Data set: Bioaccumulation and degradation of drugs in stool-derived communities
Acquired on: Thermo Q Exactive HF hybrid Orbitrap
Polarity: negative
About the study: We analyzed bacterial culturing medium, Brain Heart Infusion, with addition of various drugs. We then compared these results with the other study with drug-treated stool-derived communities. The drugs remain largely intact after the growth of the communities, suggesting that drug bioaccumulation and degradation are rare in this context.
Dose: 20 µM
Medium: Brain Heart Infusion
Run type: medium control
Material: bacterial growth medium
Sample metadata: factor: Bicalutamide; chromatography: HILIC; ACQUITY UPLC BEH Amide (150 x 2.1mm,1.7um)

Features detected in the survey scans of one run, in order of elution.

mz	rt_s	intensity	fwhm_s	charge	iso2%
100.933	20	1.3e6	3	-	-
187.941	20	1.1e6	2	-	-
173.926	20	9.4e5	2	-	-
144.923	20	9.3e5	5	-	-
299.919	20	9.2e5	1	1	-
232.931	20	5.2e5	2	1	-
362.876	20	5.2e5	2	1	-
180.899	20	3.6e5	3	-	-
218.929	20	3.5e5	1	-	-
163.897	20	3.5e5	1	-	-
150.941	20	2.7e5	1	-	-
229.937	20	2.7e5	2	-	-
129.936	20	2.7e5	3	-	-
207.931	20	2.6e5	1	-	-
221.903	20	2.3e5	1	-	-
225.061	20	2.1e5	3	-	-
116.920	20	2.0e5	2	-	-
146.923	20	1.8e5	3	-	-
119.907	20	1.6e5	1	-	-
233.930	20	1.6e5	3	-	-
189.931	20	1.3e5	3	-	-
102.948	21	5.7e5	9	-	-
231.033	21	5.0e5	1	-	-
282.959	21	3.4e5	2	-	-
240.911	21	2.8e5	3	-	-
336.859	21	2.4e5	3	-	-
134.046	21	2.0e5	3	-	-
215.033	21	1.8e5	3	-	-
277.021	21	1.6e5	2	-	-
140.985	21	1.5e5	3	-	-
197.963	21	1.3e5	2	-	-
382.999	21	1.3e5	1	-	-
203.002	21	6.1e5	2	-	-
258.916	21	4.0e5	6	-	-
135.970	21	2.8e5	3	-	-
144.943	21	1.7e5	3	-	-
176.998	21	1.6e5	3	-	-
180.973	21	1.5e5	3	-	-
128.996	21	1.4e5	3	-	-
273.017	21	1.4e5	3	-	-
587.383	22	3.8e5	2	1	-
94.994	22	3.2e5	3	-	-
119.034	22	1.6e5	3	-	-
209.004	22	1.5e5	3	-	-
92.995	22	1.3e5	3	-	-
259.001	22	1.3e5	3	-	-
226.995	22	1.3e5	3	-	-
144.991	22	2.8e5	3	-	-
188.986	22	2.0e5	2	-	-
326.904	22	1.6e5	3	-	-
136.909	22	1.5e5	3	-	-
349.868	22	1.4e5	3	-	-
223.020	22	1.4e5	3	-	-
127.000	22	1.3e5	3	-	-
233.155	22	5.3e5	3	-	-
180.030	22	3.0e5	2	-	-
96.959	22	2.1e5	3	-	-
250.145	22	1.5e5	2	-	-
269.055	23	1.5e6	2	-	-
567.392	23	4.8e5	2	-	-
101.024	23	1.3e5	3	-	-
243.013	24	1.3e6	2	-	-
173.003	24	9.3e5	2	-	-
158.988	24	9.1e5	2	-	-
411.042	24	8.4e5	2	-	-
549.014	24	8.0e5	2	-	-
574.985	24	7.5e5	2	-	-
63.759	24	7.5e5	2	-	-
107.764	24	5.9e5	2	-	-
497.042	24	5.4e5	2	-	-
184.025	24	3.9e5	2	-	-
270.062	24	1.1e6	2	-	-
547.016	24	1.0e6	2	-	-
525.057	24	9.1e5	2	-	-
431.563	24	8.6e5	2	-	-
426.567	24	8.2e5	2	-	-
107.762	24	5.2e5	2	-	-
63.760	24	4.9e5	2	-	-
607.061	24	4.8e5	3	-	-
212.020	24	3.8e5	2	-	-
60.339	24	6.0e5	2	-	-
192.928	24	2.8e5	8	-	-
617.068	25	1.1e6	3	-	-
387.115	25	7.0e5	2	-	-
118.050	25	5.5e5	23	-	-
575.053	25	5.0e5	3	-	-
557.062	25	4.2e5	2	-	-
194.118	25	4.0e5	1	-	-
589.069	25	3.5e5	3	-	-
135.762	25	2.4e5	3	-	-
287.065	25	1.5e6	1	-	-
149.024	25	1.4e6	2	-	-
489.040	25	1.2e6	1	-	-
556.966	25	1.1e6	1	-	-
123.008	25	1.1e6	4	-	-
428.186	25	9.4e5	2	-	-
146.045	25	9.3e5	9	-	-
82.953	25	9.1e5	2	-	-
619.138	25	8.6e5	1	-	-
214.108	25	6.8e5	2	-	-
209.004	25	6.8e5	2	-	-
223.020	25	6.3e5	2	-	-
228.160	25	6.1e5	1	-	-
276.124	25	5.6e5	1	-	-
173.093	25	5.5e5	2	-	-
135.044	25	5.4e5	1	-	-
172.079	25	5.4e5	1	-	-
104.034	25	5.2e5	17	-	-
214.145	25	4.4e5	2	-	-
354.240	25	4.1e5	2	-	-
60.339	25	4.1e5	3	-	-
229.098	26	1.6e6	3	-	-
249.153	26	1.3e6	2	-	-
144.991	26	1.1e6	2	-	-
277.184	26	1.0e6	2	-	-
174.055	26	9.8e5	2	-	-
164.035	26	9.8e5	2	-	-
181.050	26	9.4e5	2	-	-
186.040	26	8.9e5	1	-	-
217.017	26	8.7e5	1	-	-
291.200	26	7.9e5	2	-	-
215.038	26	7.8e5	1	-	-
191.019	26	7.8e5	2	-	-
153.022	26	7.5e5	2	-	-
235.926	26	7.5e5	3	-	-
135.970	26	6.0e5	8	-	-
249.985	26	5.7e5	2	-	-
176.997	26	5.6e5	1	-	-
172.991	26	5.5e5	1	-	-
329.233	26	4.9e5	2	-	-
305.216	26	4.5e5	4	-	-
155.873	26	4.3e5	2	-	-
92.995	26	4.0e5	1	-	-
230.013	26	4.0e5	1	-	-
205.029	26	3.6e5	1	-	-
132.029	26	3.5e5	4	-	-
96.969	26	3.5e5	1	-	-
179.034	26	3.0e5	2	-	-
96.959	26	2.7e5	4	-	-
179.002	26	2.6e5	1	-	-
183.848	26	9.0e5	2	-	-
185.845	26	4.6e5	1	-	-
336.859	26	2.6e5	3	-	-
252.948	26	2.6e5	3	-	-
128.948	27	8.6e5	2	-	-
213.070	27	7.5e5	5	-	-
173.926	27	3.4e5	3	-	-
557.014	27	3.2e5	2	-	-
167.046	27	2.4e5	2	-	-
119.975	27	1.8e5	2	-	-
437.291	27	1.7e5	2	-	-
80.964	27	1.6e5	2	-	-
181.098	27	1.5e6	6	1	-
94.994	27	1.2e6	5	-	-
175.061	27	6.1e5	3	-	-
180.899	27	3.4e5	3	-	-
255.822	27	3.3e5	2	-	-
257.819	27	3.3e5	2	-	-
151.051	27	3.0e5	6	-	-
154.050	27	2.3e5	5	-	-
248.922	27	2.3e5	3	-	-
229.937	27	2.1e5	8	-	-
170.870	27	2.1e5	3	-	-
136.909	27	1.9e5	3	-	-
139.006	27	1.6e5	2	-	-
277.062	27	1.6e5	2	-	-
214.880	27	1.5e5	2	-	-
221.903	27	1.4e5	5	-	-
233.930	27	1.3e5	11	-	-
160.841	27	1.6e6	3	-	-
162.838	27	1.5e6	3	-	-
187.861	27	8.9e5	3	-	-
242.013	27	7.0e5	3	-	-
189.858	27	5.8e5	3	-	-
130.943	27	5.6e5	3	-	-
164.836	27	4.7e5	3	-	-
215.033	27	3.9e5	4	-	-
146.965	27	3.5e5	3	-	-
129.019	27	3.4e5	3	-	-
166.087	27	3.3e5	3	-	-
128.959	27	1.8e5	4	-	-
292.108	27	1.5e5	3	-	-
141.867	27	1.4e5	2	-	-
129.975	27	1.4e5	2	-	-
421.187	28	4.2e5	3	1	-
167.931	28	2.5e5	2	-	-
225.061	28	2.4e5	5	-	-
132.867	28	2.4e5	10	-	-
204.028	28	2.4e5	3	-	-
411.158	28	1.7e5	2	-	-
261.078	28	1.6e5	2	-	-
102.956	28	1.6e5	3	-	-
217.030	28	1.4e5	5	-	-
377.086	28	1.3e5	5	-	-
119.946	28	1.3e5	2	-	-
231.089	28	1.4e6	3	1	-
214.087	28	1.2e6	2	1	-
116.928	28	1.2e6	4	-	-
189.040	28	5.5e5	4	-	-
222.113	28	5.5e5	3	-	-
115.003	28	4.0e5	3	-	-
179.056	28	3.6e5	13	-	-
198.150	28	3.0e5	2	-	-
140.985	28	3.0e5	3	-	-
256.192	28	2.9e5	2	-	-
240.911	28	2.4e5	3	-	-
134.865	28	1.6e5	7	-	-
99.044	28	1.4e5	2	-	-
117.928	28	1.3e5	5	-	-
210.113	28	1.3e5	7	-	-
208.098	29	1.1e6	3	-	-
173.081	29	1.0e6	2	-	-
184.134	29	7.7e5	2	-	-
198.059	29	3.2e5	2	-	-
291.106	29	2.0e5	3	-	-
318.124	29	1.9e5	2	-	-
185.082	29	1.3e5	9	-	-
159.102	29	1.3e6	3	1	-
138.055	29	1.1e6	2	-	-
228.160	29	8.8e5	2	-	-
172.080	29	8.6e5	2	-	-
276.124	29	7.5e5	2	-	-
112.040	29	4.3e5	3	-	-
194.082	29	3.9e5	3	-	-
262.109	29	3.4e5	2	-	-
170.118	29	3.4e5	2	-	-
256.098	29	2.7e5	2	-	-
171.066	29	2.1e5	3	-	-
268.080	29	1.0e6	3	-	-
226.108	29	1.0e6	3	-	-
313.177	29	1.0e6	2	1	-
260.096	29	6.0e5	2	-	-
115.039	29	5.1e5	3	-	-
182.118	29	3.7e5	3	-	-
128.107	29	3.7e5	3	-	-
158.064	29	3.5e5	2	-	-
206.064	29	3.0e5	2	-	-
285.071	29	2.6e5	3	-	-
169.050	29	2.5e5	1	-	-
325.966	29	2.5e5	2	-	-
380.156	29	2.3e5	3	-	-
258.051	29	2.3e5	3	-	-
186.040	29	2.2e5	3	-	-
423.176	29	2.1e5	2	-	-
325.176	29	2.0e5	3	-	-
369.167	29	1.7e5	3	-	-
266.140	29	1.7e5	2	-	-
157.086	29	1.6e5	3	-	-
327.963	29	1.4e5	2	-	-
346.023	29	1.4e5	2	-	-
630.155	29	1.4e5	2	-	-
214.145	30	1.1e6	2	-	-
401.193	30	7.8e5	3	1	-
341.021	30	6.3e5	3	1	-
145.086	30	5.1e5	3	-	-
212.093	30	5.0e5	5	-	-
283.076	30	3.8e5	3	-	-
300.018	30	3.5e5	3	-	-
500.262	30	2.2e5	2	-	-
237.124	30	2.0e5	5	-	-
387.178	30	2.0e5	3	-	-
332.136	30	1.9e5	3	-	-
456.229	30	1.7e5	2	-	-
295.015	30	1.5e5	3	-	-
201.090	30	1.5e5	3	-	-
353.101	30	1.4e5	2	-	-
251.140	30	1.3e5	4	-	-
239.140	30	1.2e6	4	1	-
262.145	30	6.5e5	3	1	-
248.093	30	2.6e5	4	-	-
242.082	30	2.2e5	3	-	-
168.102	30	2.1e5	6	-	-
347.161	30	1.6e5	3	-	-
401.230	31	6.2e5	3	1	-
153.022	31	4.9e5	2	-	-
269.060	31	2.3e5	3	-	-
268.117	31	2.2e5	2	-	-
239.997	31	2.2e5	2	-	-
236.105	31	1.9e5	3	-	-
98.024	31	1.3e6	3	-	-
172.061	31	1.1e6	2	-	-
162.055	31	1.0e6	7	-	-
197.045	31	7.5e5	7	-	-
387.214	31	2.9e5	3	-	-
314.122	31	2.8e5	3	-	-
256.119	31	2.5e5	3	-	-
248.129	31	2.4e5	4	-	-
179.001	31	1.7e5	2	-	-
341.135	31	1.7e5	2	-	-
331.133	31	1.5e5	3	-	-
435.214	31	1.4e5	3	-	-
333.146	31	1.4e5	2	-	-
68.995	32	1.4e6	11	-	-
343.049	32	1.0e6	2	-	-
157.050	32	6.3e5	3	-	-
259.192	32	4.7e5	2	-	-
370.068	32	4.4e5	2	-	-
178.050	32	4.0e5	4	-	-
174.059	32	4.0e5	7	-	-
177.040	32	4.0e5	5	-	-
194.997	32	3.8e5	3	-	-
199.058	32	3.7e5	4	-	-
209.004	32	3.1e5	22	-	-
119.975	32	2.8e5	2	-	-
232.101	32	2.6e5	4	-	-
345.046	32	2.5e5	2	-	-
269.187	32	2.2e5	4	-	-
194.045	32	2.1e5	9	-	-
231.160	32	2.1e5	3	-	-
181.061	32	1.9e5	4	-	-
201.113	32	1.9e5	3	-	-
241.119	32	1.8e5	5	-	-
127.951	32	1.8e5	2	-	-
254.103	32	1.8e5	8	-	-
79.956	32	1.7e5	4	-	-
99.925	32	1.6e5	11	-	-
213.994	32	1.6e5	3	-	-
170.045	32	1.6e5	7	-	-
179.071	32	1.5e5	3	-	-
114.092	32	1.4e5	4	-	-
255.135	32	1.4e5	3	-	-
264.019	32	1.4e5	11	-	-
250.120	32	1.4e5	4	-	-
205.009	32	1.3e5	5	-	-
187.097	32	1.6e6	2	-	-
128.948	32	1.0e6	2	-	-
225.124	32	1.0e6	4	1	-
354.240	32	8.1e5	3	1	-
285.146	32	8.0e5	6	1	-
190.087	32	7.4e5	6	-	-
163.039	32	5.8e5	3	-	-
255.171	32	5.7e5	5	-	-
230.082	32	5.5e5	7	-	-
93.034	32	5.2e5	3	-	-
152.035	32	4.7e5	2	-	-
244.098	32	4.4e5	5	-	-
283.130	32	4.3e5	6	-	-
124.040	32	4.2e5	5	-	-
143.034	32	3.5e5	4	-	-
391.034	32	3.4e5	2	-	-
388.225	32	2.4e5	2	-	-
396.214	32	2.1e5	3	-	-
289.156	32	2.1e5	7	-	-
267.135	32	2.0e5	5	-	-
199.097	32	1.9e5	2	-	-
223.109	32	1.7e5	9	-	-
272.114	32	1.6e5	5	-	-
256.112	32	1.6e5	3	-	-
139.039	32	1.5e5	5	-	-
464.163	32	1.5e5	2	-	-
232.065	32	1.3e5	4	-	-
127.039	32	1.5e6	4	-	-
238.108	32	1.3e6	6	1	-
110.024	32	5.7e5	2	-	-
214.072	32	4.3e5	7	-	-
230.996	32	3.5e5	4	-	-
299.919	32	3.4e5	6	-	-
273.125	32	3.2e5	5	-	-
512.148	32	3.1e5	2	-	-
253.119	32	2.8e5	4	-	-
292.119	32	2.8e5	5	-	-
340.224	32	2.6e5	6	-	-
297.146	32	2.5e5	5	-	-
253.002	32	2.3e5	2	-	-
271.999	32	2.2e5	3	-	-
182.045	32	1.9e5	4	-	-
203.129	32	1.8e5	2	-	-
355.092	32	1.7e5	3	-	-
302.140	32	1.7e5	5	-	-
327.006	32	1.5e5	5	-	-
196.098	32	1.3e5	8	-	-
224.093	33	5.1e5	6	-	-
355.128	33	3.8e5	3	-	-
188.897	33	3.7e5	3	-	-
269.114	33	3.5e5	6	-	-
329.233	33	3.1e5	3	-	-
358.166	33	2.9e5	3	-	-
513.016	33	2.8e5	2	-	-
202.929	33	2.3e5	3	-	-
157.067	33	2.0e5	3	-	-
242.103	33	1.9e5	8	-	-
190.894	33	1.8e5	3	-	-
466.159	33	1.7e5	3	-	-
123.056	33	1.7e5	2	-	-
139.006	33	1.7e5	3	-	-
290.104	33	1.6e5	6	-	-
339.090	33	1.5e5	3	-	-
188.986	33	1.5e5	6	-	-
230.140	33	1.4e5	3	-	-
272.134	33	1.3e5	6	-	-
173.081	33	5.9e5	5	-	-
164.986	33	2.1e5	6	-	-
111.044	33	1.9e5	2	-	-
299.198	33	1.9e5	5	-	-
319.166	33	1.6e5	5	-	-
99.044	33	1.5e5	4	-	-
167.931	33	1.5e5	3	-	-
396.251	33	1.5e5	3	-	-
278.140	33	1.4e5	8	-	-
271.167	34	9.1e5	6	-	-
